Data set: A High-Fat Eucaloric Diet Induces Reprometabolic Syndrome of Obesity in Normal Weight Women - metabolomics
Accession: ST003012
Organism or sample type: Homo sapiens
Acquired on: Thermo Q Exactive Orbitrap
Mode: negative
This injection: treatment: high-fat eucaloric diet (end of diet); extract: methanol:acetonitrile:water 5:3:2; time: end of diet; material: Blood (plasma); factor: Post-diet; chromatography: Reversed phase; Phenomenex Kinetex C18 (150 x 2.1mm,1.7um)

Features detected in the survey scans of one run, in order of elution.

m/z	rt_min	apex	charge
722.895	1.47	3.8e4	-
572.939	1.47	3.3e4	-
626.911	1.47	3.1e4	-
558.923	1.47	3.0e4	-
602.915	1.47	2.6e4	-
640.926	1.47	2.2e4	-
694.862	1.47	1.5e4	-
398.988	1.47	1.5e5	-
534.962	1.47	2.1e4	-
532.947	1.48	1.1e5	-
464.959	1.48	1.1e5	-
600.934	1.48	8.3e4	-
682.938	1.48	7.4e4	-
668.922	1.48	7.1e4	-
750.926	1.48	3.8e4	-
616.929	1.48	3.6e4	-
818.913	1.48	3.4e4	-
736.910	1.48	3.2e4	-
804.897	1.48	2.7e4	-
504.952	1.48	2.4e4	-
698.934	1.48	1.7e4	-
318.980	1.48	1.4e4	-
141.010	1.49	1.6e5	-
114.989	1.49	6.9e4	-
548.978	1.49	1.9e4	-
126.995	1.50	1.2e5	-
480.991	1.50	9.3e4	-
476.965	1.50	5.4e4	-
566.941	1.50	2.4e4	-
126.992	1.50	2.2e4	-
586.955	1.50	2.1e4	-
157.051	1.50	1.8e4	-
626.955	1.50	1.8e4	-
162.030	1.50	1.8e4	-
330.964	1.51	4.1e5	1
590.989	1.51	3.6e5	1
331.000	1.51	3.5e5	1
345.016	1.51	2.9e5	1
412.967	1.51	2.8e5	1
494.970	1.51	2.8e5	1
248.997	1.51	2.7e5	1
413.003	1.51	2.0e5	1
576.973	1.51	2.0e5	-
658.977	1.51	1.8e5	1
427.019	1.51	1.4e5	-
396.972	1.51	1.4e5	-
562.957	1.51	1.2e5	1
546.963	1.51	1.2e5	-
644.961	1.51	1.2e5	1
560.978	1.51	1.1e5	1
495.006	1.51	1.0e5	-
710.969	1.51	1.0e5	-
628.966	1.51	1.0e5	-
614.950	1.51	9.9e4	-
478.975	1.51	9.2e4	-
696.954	1.51	8.4e4	-
688.011	1.51	6.9e4	-
778.957	1.51	6.8e4	-
492.991	1.51	6.3e4	-
764.941	1.51	6.0e4	-
846.944	1.51	5.6e4	-
630.946	1.51	5.4e4	-
726.966	1.51	5.2e4	-
574.994	1.51	5.2e4	-
328.985	1.51	5.1e4	-
490.981	1.51	4.8e4	-
326.975	1.51	4.1e4	-
860.959	1.51	3.7e4	-
292.003	1.51	3.4e4	-
832.929	1.51	3.2e4	-
712.949	1.51	3.1e4	-
422.993	1.51	2.8e4	-
408.978	1.51	2.8e4	-
394.962	1.51	2.8e4	-
558.968	1.51	2.7e4	-
199.069	1.51	2.7e4	-
914.931	1.51	2.5e4	-
928.946	1.51	2.5e4	-
158.006	1.51	2.2e4	-
149.035	1.51	2.2e4	-
158.938	1.51	2.1e4	-
81.044	1.51	2.1e4	-
167.045	1.51	2.0e4	-
263.013	1.51	3.4e5	-
141.010	1.51	2.6e5	-
141.020	1.51	1.8e5	-
277.995	1.51	1.8e5	1
410.988	1.51	9.1e4	-
740.982	1.51	7.3e4	-
140.997	1.51	4.7e4	-
822.984	1.51	3.9e4	-
874.975	1.51	3.8e4	-
127.008	1.51	3.1e4	-
562.993	1.51	3.1e4	-
572.984	1.51	3.0e4	-
84.021	1.51	2.7e4	-
126.985	1.51	2.6e4	-
118.968	1.51	2.3e4	-
167.056	1.51	1.9e4	-
496.928	1.51	1.8e4	-
